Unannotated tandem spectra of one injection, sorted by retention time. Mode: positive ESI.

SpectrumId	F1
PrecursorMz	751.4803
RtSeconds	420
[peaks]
(206.933,50) / (228.205,55) /
(302.176,84) / (306.765,52) /
(362.159,53) / (362.676,64) /
(375.097,60) / (381.048,65) /
(383.204,67) / (421.223,50) /
(479.347,55) / (495.232,58) /
(503.310,52) / (512.317,108) /
(521.127,55) / (541.275,55) /
(601.910,47) / (609.303,48) /
(617.423,73) / (625.098,58) /
(636.374,53) / (751.475,999)
//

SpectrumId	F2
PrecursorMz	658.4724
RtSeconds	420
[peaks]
(204.928,85) / (227.198,999) /
(238.943,105) / (264.996,82) /
(265.049,82) / (275.158,110) /
(296.214,115) / (331.225,79) /
(338.121,85) / (339.036,86) /
(368.949,88) / (370.793,78) /
(374.072,121) / (380.252,80) /
(393.218,120) / (433.251,126) /
(437.240,106) / (495.354,83) /
(571.302,95) / (599.257,84) /
(639.412,90) / (642.306,84)
//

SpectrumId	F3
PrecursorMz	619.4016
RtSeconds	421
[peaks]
(220.939,81) / (255.223,54) /
(277.142,73) / (290.848,59) /
(301.139,78) / (301.173,43) /
(301.891,53) / (310.849,54) /
(311.103,59) / (322.114,62) /
(336.353,57) / (352.153,64) /
(399.200,64) / (420.222,42) /
(477.299,73) / (530.771,45) /
(541.277,58) / (574.750,53) /
(579.283,64) / (616.367,50) /
(617.697,49) / (619.403,999)
//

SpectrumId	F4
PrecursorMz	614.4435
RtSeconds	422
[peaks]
(227.200,999) / (228.205,167) /
(228.252,77) / (233.080,76) /
(237.104,85) / (276.049,96) /
(276.867,70) / (287.245,65) /
(328.185,95) / (353.177,128) /
(361.257,60) / (383.185,62) /
(391.317,61) / (395.167,66) /
(400.983,74) / (411.203,59) /
(427.286,76) / (463.213,77) /
(487.215,88) / (508.314,57) /
(544.305,62) / (558.647,65)
//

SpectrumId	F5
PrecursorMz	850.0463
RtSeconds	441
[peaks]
(207.033,150) / (231.134,152) /
(285.125,155) / (348.682,148) /
(359.221,197) / (366.136,140) /
(382.252,148) / (387.151,158) /
(403.245,138) / (405.284,132) /
(419.214,185) / (453.312,177) /
(455.243,171) / (523.469,138) /
(552.135,180) / (561.988,132) /
(644.456,211) / (667.349,165) /
(785.422,140) / (808.007,999) /
(808.991,281) / (809.022,279)
//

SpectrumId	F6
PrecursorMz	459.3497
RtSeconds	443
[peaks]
(195.120,168) / (203.138,121) /
(225.161,268) / (227.142,102) /
(229.155,140) / (257.110,162) /
(259.181,119) / (285.186,97) /
(293.207,144) / (310.761,94) /
(322.007,132) / (326.991,114) /
(330.958,106) / (363.265,173) /
(369.210,101) / (381.273,124) /
(399.293,999) / (400.295,251) /
(406.226,122) / (424.339,116) /
(442.303,111) / (456.354,114)
//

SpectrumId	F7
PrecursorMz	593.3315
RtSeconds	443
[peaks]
(240.044,73) / (294.161,36) /
(314.217,48) / (332.197,59) /
(335.311,40) / (338.055,50) /
(362.288,46) / (372.276,38) /
(382.278,41) / (400.305,38) /
(409.316,42) / (443.156,47) /
(473.129,44) / (477.328,45) /
(480.267,53) / (512.989,47) /
(517.123,51) / (537.325,72) /
(550.041,52) / (577.284,50) /
(590.387,38) / (593.328,999)
//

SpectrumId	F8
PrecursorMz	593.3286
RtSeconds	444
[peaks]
(171.119,146) / (184.073,161) /
(188.924,156) / (224.099,112) /
(237.168,209) / (247.237,100) /
(251.175,103) / (279.231,111) /
(306.982,111) / (319.710,222) /
(335.224,103) / (349.141,108) /
(401.230,148) / (429.220,116) /
(465.325,109) / (469.304,130) /
(512.344,104) / (533.300,122) /
(561.351,111) / (563.455,120) /
(575.329,111) / (593.325,999)
//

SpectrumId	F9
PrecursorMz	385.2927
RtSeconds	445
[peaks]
(191.107,142) / (249.123,140) /
(279.176,89) / (289.791,117) /
(324.325,580) / (328.204,102) /
(347.257,102) / (383.215,124) /
(385.292,999)
//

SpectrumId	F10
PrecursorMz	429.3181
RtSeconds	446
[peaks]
(189.167,108) / (225.174,179) /
(236.958,140) / (242.196,110) /
(249.190,91) / (261.150,117) /
(270.814,118) / (279.105,112) /
(283.204,145) / (283.233,90) /
(286.826,110) / (300.276,95) /
(310.281,140) / (327.268,142) /
(329.299,177) / (330.993,117) /
(338.864,125) / (369.228,120) /
(369.282,118) / (410.348,86) /
(412.316,107) / (429.320,999)
//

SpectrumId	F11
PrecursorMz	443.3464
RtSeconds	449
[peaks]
(181.118,347) / (182.103,388) /
(183.117,408) / (187.145,392) /
(199.120,539) / (199.151,483) /
(203.178,460) / (204.194,444) /
(227.136,328) / (283.206,356) /
(297.154,372) / (311.238,364) /
(314.917,439) / (321.196,320) /
(340.318,999) / (340.984,332) /
(341.329,344) / (375.036,396) /
(399.259,336) / (424.364,332) /
(426.345,376) / (441.423,396)
//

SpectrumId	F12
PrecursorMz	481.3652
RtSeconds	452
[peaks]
(193.087,94) / (196.125,94) /
(203.180,68) / (211.057,88) /
(229.160,124) / (229.196,135) /
(244.125,65) / (247.082,65) /
(247.163,120) / (255.226,79) /
(256.139,88) / (261.126,74) /
(266.127,70) / (279.035,101) /
(294.159,68) / (315.030,96) /
(328.014,89) / (342.895,65) /
(372.228,108) / (418.829,79) /
(425.216,77) / (481.362,999)
//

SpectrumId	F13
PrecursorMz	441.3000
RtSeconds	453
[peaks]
(179.174,379) / (187.147,350) /
(197.136,382) / (199.108,375) /
(202.170,326) / (203.178,358) /
(205.084,999) / (213.129,564) /
(217.188,322) / (225.127,365) /
(243.144,347) / (251.170,442) /
(267.174,393) / (275.007,340) /
(312.161,287) / (319.205,358) /
(332.137,343) / (343.002,294) /
(348.939,294) / (367.334,305) /
(394.308,322) / (409.223,354)
//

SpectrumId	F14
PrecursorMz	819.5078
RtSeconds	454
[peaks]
(173.052,89) / (183.065,83) /
(191.150,120) / (251.200,88) /
(255.223,128) / (265.198,90) /
(292.146,94) / (340.227,95) /
(353.206,82) / (497.325,119) /
(554.739,99) / (565.381,189) /
(583.320,92) / (596.659,75) /
(600.931,89) / (601.842,74) /
(629.135,88) / (643.994,81) /
(666.612,129) / (687.256,93) /
(741.943,76) / (819.510,999)
//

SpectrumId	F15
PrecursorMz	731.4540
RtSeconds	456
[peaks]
(220.965,102) / (234.131,95) /
(249.184,115) / (280.233,97) /
(283.272,139) / (287.147,118) /
(316.188,93) / (320.203,120) /
(363.165,92) / (365.961,91) /
(387.080,99) / (401.228,107) /
(405.249,95) / (434.181,91) /
(456.283,92) / (464.348,92) /
(572.227,119) / (580.904,133) /
(602.552,163) / (622.799,92) /
(682.395,109) / (731.459,999)
//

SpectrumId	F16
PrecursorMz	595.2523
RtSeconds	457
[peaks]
(188.086,69) / (263.058,52) /
(295.163,74) / (329.216,66) /
(341.205,53) / (385.143,68) /
(435.292,48) / (457.761,56) /
(462.213,52) / (463.221,57) /
(503.321,51) / (535.232,295) /
(536.225,54) / (536.249,74) /
(553.268,62) / (563.219,55) /
(566.247,64) / (567.207,53) /
(567.251,78) / (577.058,53) /
(593.315,99) / (595.250,999)
//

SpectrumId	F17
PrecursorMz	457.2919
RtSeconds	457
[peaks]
(181.123,94) / (189.161,102) /
(189.225,116) / (203.175,201) /
(205.154,102) / (209.133,71) /
(227.179,116) / (248.179,106) /
(267.208,66) / (282.160,73) /
(300.908,84) / (324.855,82) /
(325.208,92) / (354.298,152) /
(373.831,68) / (396.144,68) /
(406.101,80) / (409.348,71) /
(420.136,111) / (423.334,76) /
(429.303,120) / (457.291,999)
//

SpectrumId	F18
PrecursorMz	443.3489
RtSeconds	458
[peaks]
(184.119,599) / (196.080,833) /
(203.144,558) / (211.159,624) /
(214.176,949) / (239.179,733) /
(261.221,799) / (269.194,824) /
(279.168,833) / (291.204,658) /
(321.127,675) / (337.254,608) /
(340.224,533) / (382.315,516) /
(385.175,616) / (400.232,633) /
(401.317,583) / (407.330,516) /
(409.364,641) / (425.330,999) /
(426.378,774) / (441.230,874)
//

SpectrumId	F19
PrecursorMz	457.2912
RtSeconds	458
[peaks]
(175.151,106) / (187.149,125) /
(189.162,94) / (190.120,72) /
(199.139,86) / (201.166,83) /
(205.054,96) / (206.122,75) /
(208.140,85) / (209.131,90) /
(216.188,85) / (226.144,205) /
(237.131,120) / (280.162,105) /
(286.163,77) / (297.183,82) /
(330.205,82) / (361.988,78) /
(406.004,83) / (421.245,83) /
(455.347,84) / (457.290,999)
//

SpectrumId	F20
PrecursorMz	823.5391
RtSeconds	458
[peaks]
(207.077,81) / (253.157,109) /
(256.234,80) / (287.171,61) /
(307.204,84) / (329.864,104) /
(345.140,65) / (369.236,64) /
(372.155,98) / (374.912,79) /
(406.303,93) / (456.015,78) /
(496.136,65) / (523.522,66) /
(543.809,66) / (601.815,70) /
(619.310,79) / (706.985,83) /
(775.566,74) / (796.475,101) /
(819.495,68) / (823.536,999)
//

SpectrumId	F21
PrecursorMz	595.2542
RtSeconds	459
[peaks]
(191.034,111) / (255.228,102) /
(262.055,102) / (303.053,109) /
(341.207,103) / (345.108,98) /
(366.209,122) / (441.242,107) /
(457.293,106) / (465.221,184) /
(473.289,98) / (503.240,304) /
(521.254,149) / (535.228,524) /
(536.240,145) / (548.357,124) /
(552.157,118) / (553.279,747) /
(554.290,136) / (562.401,142) /
(593.330,147) / (595.251,999)
//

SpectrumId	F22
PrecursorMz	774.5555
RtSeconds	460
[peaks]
(190.163,157) / (227.200,145) /
(255.232,999) / (256.229,208) /
(268.157,187) / (295.205,211) /
(300.261,166) / (300.966,187) /
(341.205,160) / (353.228,155) /
(371.069,164) / (417.206,204) /
(446.979,157) / (537.508,159) /
(600.220,153) / (647.432,155) /
(667.362,157) / (678.141,153) /
(679.488,155) / (683.556,162) /
(730.936,215) / (759.400,166)
//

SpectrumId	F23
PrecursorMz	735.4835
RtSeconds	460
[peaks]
(191.101,60) / (244.100,82) /
(255.230,99) / (268.063,69) /
(301.197,63) / (318.960,63) /
(356.226,67) / (365.229,76) /
(384.754,74) / (425.140,64) /
(425.306,61) / (439.381,64) /
(469.287,81) / (535.094,64) /
(600.211,69) / (607.249,107) /
(610.232,61) / (625.293,94) /
(636.476,66) / (677.429,62) /
(731.460,65) / (735.485,999)
//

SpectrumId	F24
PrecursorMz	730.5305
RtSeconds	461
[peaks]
(184.076,146) / (210.134,160) /
(232.834,168) / (253.209,198) /
(255.237,999) / (271.188,168) /
(291.206,198) / (295.132,160) /
(335.190,212) / (339.185,134) /
(377.231,135) / (390.939,137) /
(424.333,132) / (480.271,173) /
(543.015,135) / (605.417,135) /
(637.085,156) / (670.283,156) /
(708.609,132) / (713.495,132) /
(727.456,248) / (728.456,144)
//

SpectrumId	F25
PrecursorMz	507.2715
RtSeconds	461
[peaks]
(211.997,56) / (233.071,110) /
(255.195,96) / (267.230,75) /
(273.105,70) / (337.776,106) /
(341.204,74) / (359.186,72) /
(371.911,61) / (377.308,80) /
(381.359,67) / (394.036,67) /
(420.673,56) / (430.189,61) /
(433.932,186) / (461.092,73) /
(466.291,87) / (470.398,72) /
(478.214,60) / (491.351,57) /
(505.329,133) / (507.271,999)
//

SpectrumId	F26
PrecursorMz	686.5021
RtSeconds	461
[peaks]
(189.087,95) / (194.885,88) /
(211.206,108) / (227.181,117) /
(228.144,90) / (231.223,104) /
(247.068,101) / (255.231,999) /
(256.232,129) / (261.142,79) /
(275.140,92) / (297.080,79) /
(367.159,85) / (384.215,106) /
(397.021,83) / (411.229,101) /
(443.129,80) / (519.753,108) /
(539.105,89) / (575.208,109) /
(585.414,113) / (604.260,82)
//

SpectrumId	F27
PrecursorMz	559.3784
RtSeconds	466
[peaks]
(188.027,152) / (189.128,124) /
(249.143,107) / (253.162,87) /
(261.111,90) / (277.142,83) /
(306.178,80) / (329.210,87) /
(375.172,124) / (389.024,117) /
(395.214,116) / (405.193,117) /
(427.706,96) / (449.219,83) /
(450.317,127) / (501.286,79) /
(504.369,77) / (511.016,102) /
(520.319,96) / (557.243,83) /
(557.401,91) / (559.380,999)
//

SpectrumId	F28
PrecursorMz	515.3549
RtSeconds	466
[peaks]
(209.154,28) / (219.108,35) /
(221.112,32) / (229.117,45) /
(273.209,33) / (283.174,32) /
(290.931,34) / (297.091,40) /
(328.232,40) / (333.206,29) /
(339.196,39) / (353.281,37) /
(390.259,37) / (391.283,27) /
(430.298,41) / (440.194,59) /
(463.127,29) / (503.273,32) /
(505.329,29) / (512.337,38) /
(513.307,28) / (515.352,999)
//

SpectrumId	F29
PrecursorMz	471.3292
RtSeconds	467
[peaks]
(177.161,60) / (191.176,44) /
(217.198,95) / (249.109,51) /
(254.137,39) / (277.211,51) /
(280.152,55) / (287.208,61) /
(296.810,64) / (337.200,50) /
(339.290,48) / (343.277,45) /
(356.979,46) / (359.112,37) /
(395.323,49) / (411.327,41) /
(411.370,38) / (429.342,41) /
(435.322,41) / (451.327,46) /
(453.331,51) / (471.324,999)
//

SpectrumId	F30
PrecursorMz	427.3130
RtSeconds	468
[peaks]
(191.196,659) / (200.153,999) /
(210.139,197) / (225.168,485) /
(239.139,522) / (241.158,454) /
(257.160,507) / (263.232,507) /
(267.167,856) / (269.153,636) /
(279.208,401) / (285.246,583) /
(311.278,507) / (315.269,537) /
(319.307,439) / (325.218,424) /
(349.258,507) / (399.288,348) /
(407.332,197)
//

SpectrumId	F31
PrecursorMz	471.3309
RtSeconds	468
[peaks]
(189.165,116) / (203.152,97) /
(233.185,137) / (247.131,135) /
(247.173,88) / (269.227,102) /
(283.207,85) / (307.104,206) /
(319.195,140) / (361.195,127) /
(371.289,71) / (383.329,61) /
(410.962,130) / (424.071,75) /
(425.341,200) / (437.322,80) /
(451.149,93) / (451.327,94) /
(453.297,58) / (454.368,91) /
(468.347,86) / (471.329,999)
//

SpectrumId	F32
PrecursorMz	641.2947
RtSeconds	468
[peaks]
(225.133,59) / (258.011,60) /
(311.202,65) / (335.236,63) /
(363.052,63) / (420.343,62) /
(433.172,87) / (492.717,69) /
(495.193,92) / (502.232,66) /
(508.986,88) / (536.232,62) /
(567.251,65) / (580.262,67) /
(581.273,159) / (582.281,137) /
(591.275,60) / (594.252,134) /
(609.265,71) / (639.236,63) /
(639.672,64) / (641.295,999)
//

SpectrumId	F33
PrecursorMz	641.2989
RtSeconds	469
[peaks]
(217.195,78) / (253.138,77) /
(278.911,71) / (291.149,90) /
(294.131,76) / (350.199,83) /
(369.180,96) / (369.240,71) /
(371.215,78) / (437.272,75) /
(469.282,76) / (522.017,81) /
(525.248,72) / (528.194,83) /
(548.253,103) / (567.218,119) /
(567.276,71) / (581.272,342) /
(594.261,119) / (609.269,200) /
(639.441,101) / (641.295,999)
//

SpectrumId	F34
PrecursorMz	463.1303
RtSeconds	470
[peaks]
(207.036,136) / (208.030,200) /
(214.131,125) / (221.114,129) /
(223.073,177) / (225.043,956) /
(226.045,249) / (227.020,179) /
(229.037,146) / (255.242,111) /
(281.054,136) / (298.077,104) /
(299.063,999) / (300.060,286) /
(301.069,204) / (304.035,101) /
(323.055,107) / (339.031,156) /
(353.891,129) / (356.068,140) /
(374.993,101) / (383.303,135)
//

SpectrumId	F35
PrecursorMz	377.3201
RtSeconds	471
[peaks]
(171.117,86) / (173.138,72) /
(194.063,74) / (197.132,65) /
(209.077,65) / (209.128,153) /
(224.159,71) / (251.178,88) /
(252.183,137) / (253.198,94) /
(254.176,95) / (263.178,95) /
(281.234,56) / (283.241,85) /
(294.222,70) / (307.242,78) /
(321.260,56) / (335.158,102) /
(339.226,88) / (361.256,66) /
(362.028,69) / (377.316,999)
//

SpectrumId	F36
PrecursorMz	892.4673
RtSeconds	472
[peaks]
(200.150,92) / (233.169,120) /
(261.133,98) / (301.182,113) /
(379.184,93) / (415.273,108) /
(421.003,129) / (453.233,103) /
(463.198,101) / (481.204,100) /
(535.280,93) / (543.336,106) /
(556.241,149) / (574.799,138) /
(611.141,104) / (651.475,90) /
(673.425,91) / (741.415,108) /
(833.443,115) / (837.436,95) /
(876.471,100) / (892.473,999)
//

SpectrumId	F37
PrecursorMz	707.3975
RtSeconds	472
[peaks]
(183.075,85) / (184.077,82) /
(204.145,85) / (244.150,82) /
(323.652,144) / (337.188,82) /
(404.176,110) / (417.241,110) /
(427.239,81) / (428.673,94) /
(431.212,106) / (465.295,86) /
(471.305,83) / (525.295,90) /
(566.463,99) / (569.842,96) /
(591.246,81) / (593.254,108) /
(597.993,87) / (679.316,95) /
(705.434,151) / (707.398,999)
//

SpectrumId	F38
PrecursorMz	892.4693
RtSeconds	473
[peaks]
(202.167,187) / (238.995,179) /
(247.061,167) / (336.222,201) /
(409.220,152) / (433.250,169) /
(530.269,189) / (541.211,154) /
(557.710,156) / (631.181,245) /
(720.312,162) / (739.176,197) /
(775.017,167) / (784.293,191) /
(832.430,286) / (832.542,167) /
(833.460,442) / (836.761,160) /
(837.319,156) / (844.142,191) /
(874.460,173) / (892.469,999)
//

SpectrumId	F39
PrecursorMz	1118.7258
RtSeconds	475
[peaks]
(253.107,120) / (297.292,90) /
(335.220,109) / (342.267,87) /
(372.265,104) / (413.225,94) /
(481.364,104) / (496.234,217) /
(523.464,144) / (534.207,170) /
(583.073,105) / (617.334,89) /
(651.363,98) / (659.365,105) /
(696.647,999) / (697.663,476) /
(726.096,85) / (744.786,87) /
(875.232,98) / (1070.957,104) /
(1080.443,95) / (1118.739,100)
//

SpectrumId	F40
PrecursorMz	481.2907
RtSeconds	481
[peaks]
(198.855,79) / (223.065,63) /
(225.045,81) / (229.153,96) /
(242.991,77) / (267.221,102) /
(277.129,91) / (285.032,42) /
(349.257,49) / (355.222,711) /
(356.221,188) / (357.233,89) /
(379.216,76) / (409.360,111) /
(411.377,56) / (426.993,59) /
(437.176,54) / (452.249,56) /
(465.294,59) / (478.303,45) /
(479.300,77) / (481.288,999)
//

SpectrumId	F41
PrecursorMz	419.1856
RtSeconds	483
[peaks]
(187.146,88) / (207.118,82) /
(237.995,63) / (265.181,44) /
(283.235,63) / (291.175,54) /
(295.061,999) / (296.065,316) /
(310.803,65) / (318.156,51) /
(351.124,537) / (352.129,118) /
(379.182,88) / (404.045,44) /
(417.233,60) / (417.271,53)
//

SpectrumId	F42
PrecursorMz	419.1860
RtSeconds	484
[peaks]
(208.147,100) / (254.198,65) /
(292.080,88) / (294.090,88) /
(295.059,999) / (296.066,235) /
(297.063,93) / (331.974,64) /
(351.122,249) / (352.119,117) /
(353.131,103) / (356.257,72)
//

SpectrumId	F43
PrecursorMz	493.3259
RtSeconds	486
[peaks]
(195.066,141) / (195.105,119) /
(201.081,119) / (211.093,94) /
(235.130,170) / (249.039,135) /
(268.038,98) / (282.230,114) /
(291.303,155) / (293.237,164) /
(323.099,264) / (325.137,183) /
(368.346,136) / (380.215,120) /
(385.192,136) / (411.278,108) /
(429.329,138) / (436.105,124) /
(442.341,166) / (458.350,103) /
(477.342,164) / (493.328,999)
//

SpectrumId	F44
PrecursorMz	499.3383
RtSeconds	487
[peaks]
(177.089,130) / (210.078,72) /
(231.147,111) / (232.025,125) /
(252.174,157) / (266.163,74) /
(285.149,98) / (297.187,101) /
(301.210,75) / (343.171,81) /
(373.102,89) / (399.209,112) /
(426.314,112) / (441.210,95) /
(471.325,81) / (478.341,74) /
(478.822,87) / (480.350,64) /
(481.336,180) / (497.279,108) /
(497.361,96) / (499.338,999)
//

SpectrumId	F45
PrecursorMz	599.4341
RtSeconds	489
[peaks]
(182.060,37) / (183.085,48) /
(208.219,40) / (214.165,52) /
(241.186,30) / (319.192,332) /
(320.200,76) / (335.191,32) /
(337.202,999) / (338.210,203) /
(339.234,37) / (355.212,191) /
(356.215,69) / (371.167,31) /
(414.057,48) / (416.899,49) /
(457.242,39) / (521.368,43) /
(553.246,40) / (597.312,45)
//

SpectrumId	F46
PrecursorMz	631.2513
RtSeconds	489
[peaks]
(317.151,141) / (333.236,111) /
(335.167,124) / (360.169,121) /
(508.357,107) / (511.244,97) /
(512.258,157) / (537.221,999) /
(538.227,623) / (545.246,94) /
(555.236,313) / (567.324,93) /
(570.268,90) / (571.219,97) /
(581.214,190) / (582.228,106) /
(587.261,404) / (588.263,145) /
(593.257,96) / (614.241,106) /
(629.421,91) / (631.250,307)
//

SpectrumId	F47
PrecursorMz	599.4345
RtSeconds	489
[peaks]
(182.968,105) / (225.117,96) /
(229.125,54) / (246.169,60) /
(313.139,78) / (319.193,999) /
(320.206,59) / (325.191,124) /
(337.209,605) / (338.207,110) /
(341.201,76) / (355.210,205) /
(366.265,65) / (368.291,78) /
(393.072,78) / (417.324,94) /
(426.239,54) / (497.383,69) /
(503.322,78) / (558.312,59) /
(576.391,97) / (581.355,112)
//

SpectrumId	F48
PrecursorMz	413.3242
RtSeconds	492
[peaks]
(199.141,92) / (201.165,105) /
(203.135,125) / (210.134,60) /
(229.158,98) / (253.196,122) /
(263.004,99) / (272.222,47) /
(274.226,112) / (275.258,47) /
(279.204,111) / (285.256,63) /
(338.199,143) / (393.200,75) /
(394.316,97) / (395.355,98) /
(397.231,61) / (410.316,59) /
(411.273,118) / (413.323,999)
//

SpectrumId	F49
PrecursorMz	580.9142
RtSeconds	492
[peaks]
(178.871,811) / (216.169,473) /
(227.058,646) / (229.149,586) /
(233.177,774) / (239.236,556) /
(310.180,766) / (325.243,556) /
(361.257,999) / (421.339,466) /
(445.327,526) / (453.340,473) /
(505.332,609) / (519.243,774) /
(523.363,646) / (536.172,549) /
(541.285,503) / (561.360,556) /
(563.308,473) / (563.388,781) /
(564.392,518) / (579.398,834)
//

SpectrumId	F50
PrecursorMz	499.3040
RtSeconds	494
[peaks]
(181.120,128) / (198.135,57) /
(208.052,50) / (208.134,49) /
(211.056,35) / (227.187,47) /
(236.133,37) / (257.117,63) /
(257.160,33) / (277.134,45) /
(283.290,79) / (326.227,47) /
(339.061,40) / (340.313,41) /
(413.953,40) / (431.355,36) /
(458.346,32) / (467.309,66) /
(468.348,38) / (497.349,36) /
(497.421,37) / (499.304,999)
//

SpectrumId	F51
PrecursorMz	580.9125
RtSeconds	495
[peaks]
(225.157,889) / (249.111,610) /
(304.097,543) / (310.903,558) /
(316.954,573) / (317.175,507) /
(324.235,521) / (325.264,610) /
(331.198,558) / (337.125,999) /
(339.157,646) / (377.161,507) /
(389.253,874) / (405.073,602) /
(447.283,624) / (448.299,970) /
(465.296,566) / (505.017,720) /
(505.339,793) / (519.319,779) /
(532.422,588) / (579.348,573)
//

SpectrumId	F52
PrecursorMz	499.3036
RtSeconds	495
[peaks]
(177.089,56) / (181.122,95) /
(185.035,59) / (189.162,65) /
(208.132,88) / (219.063,61) /
(236.126,138) / (273.178,42) /
(277.142,37) / (283.261,49) /
(285.141,51) / (310.314,77) /
(318.069,63) / (325.289,65) /
(401.203,35) / (465.348,44) /
(467.341,35) / (481.323,39) /
(482.355,46) / (497.340,40) /
(497.407,42) / (499.301,999)
//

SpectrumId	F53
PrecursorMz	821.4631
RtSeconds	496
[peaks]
(231.100,93) / (247.126,122) /
(274.156,86) / (345.209,102) /
(347.085,112) / (380.172,88) /
(391.211,110) / (405.274,105) /
(450.302,84) / (474.299,100) /
(477.253,83) / (482.213,92) /
(482.367,88) / (501.344,79) /
(507.282,86) / (565.085,84) /
(580.039,79) / (659.518,81) /
(705.067,90) / (793.448,99) /
(819.547,110) / (821.463,999)
//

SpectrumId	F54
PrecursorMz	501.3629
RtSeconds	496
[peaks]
(208.160,99) / (216.085,160) /
(222.099,74) / (230.069,96) /
(234.112,165) / (236.124,163) /
(317.175,120) / (327.169,98) /
(337.883,78) / (340.669,128) /
(391.204,91) / (392.202,190) /
(416.289,87) / (424.277,110) /
(432.284,84) / (445.321,195) /
(463.279,99) / (465.241,84) /
(468.315,183) / (480.339,102) /
(485.288,100) / (499.300,999)
//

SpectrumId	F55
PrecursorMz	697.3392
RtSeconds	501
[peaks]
(283.259,31) / (327.099,34) /
(337.019,64) / (347.172,33) /
(393.083,104) / (394.087,36) /
(523.400,32) / (525.175,138) /
(526.190,80) / (527.189,34) /
(544.874,37) / (561.218,58) /
(581.244,999) / (582.242,355) /
(583.258,63) / (637.305,454) /
(638.311,204) / (639.498,37) /
(659.288,458) / (660.287,68) /
(677.297,81) / (678.311,32)
//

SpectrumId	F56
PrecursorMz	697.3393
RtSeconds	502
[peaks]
(283.260,120) / (318.833,64) /
(337.027,66) / (385.217,62) /
(393.088,108) / (440.261,72) /
(525.182,183) / (526.180,67) /
(552.376,66) / (553.396,63) /
(561.226,57) / (581.239,999) /
(582.245,415) / (583.253,61) /
(597.417,59) / (637.308,325) /
(638.308,176) / (639.301,106) /
(650.255,57) / (659.284,353) /
(660.291,104) / (667.501,56)
//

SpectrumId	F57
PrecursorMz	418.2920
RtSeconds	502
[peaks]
(201.129,103) / (206.119,72) /
(229.210,106) / (244.099,109) /
(283.263,160) / (295.019,57) /
(306.172,95) / (324.320,107) /
(328.239,148) / (365.310,92) /
(401.220,136) / (403.341,97) /
(418.290,999)
//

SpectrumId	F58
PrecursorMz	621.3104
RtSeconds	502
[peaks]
(199.154,69) / (289.174,42) /
(293.173,47) / (323.203,42) /
(377.282,43) / (433.155,46) /
(485.339,42) / (501.230,51) /
(531.235,73) / (533.245,54) /
(536.246,49) / (549.239,50) /
(560.256,42) / (561.246,178) /
(563.248,48) / (564.243,41) /
(565.249,164) / (566.251,58) /
(591.286,57) / (591.377,48) /
(618.410,44) / (621.311,999)
//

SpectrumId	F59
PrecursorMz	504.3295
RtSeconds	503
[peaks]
(177.069,79) / (188.113,87) /
(190.121,227) / (193.123,101) /
(234.107,79) / (236.127,221) /
(237.129,133) / (254.143,190) /
(264.206,88) / (311.190,83) /
(315.064,79) / (329.169,118) /
(332.177,102) / (333.194,103) /
(363.285,103) / (388.241,96) /
(392.202,583) / (444.309,813) /
(445.301,235) / (446.314,100) /
(487.375,79) / (504.333,999)
//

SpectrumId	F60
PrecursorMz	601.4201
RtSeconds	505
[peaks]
(191.173,273) / (203.139,273) /
(223.194,332) / (269.104,299) /
(291.217,319) / (299.158,231) /
(313.195,651) / (389.245,459) /
(392.263,358) / (409.261,465) /
(447.290,290) / (447.310,283) /
(473.102,234) / (481.364,244) /
(505.335,999) / (521.396,260) /
(522.400,378) / (543.380,697) /
(575.327,329) / (598.426,280) /
(599.446,345) / (601.428,309)
//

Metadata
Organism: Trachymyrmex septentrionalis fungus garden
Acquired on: maXis
This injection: material: fungus garden; extract: dichloromethane/methanol; method: C18 reversed phase, ESI, maXis Q-TOF
Data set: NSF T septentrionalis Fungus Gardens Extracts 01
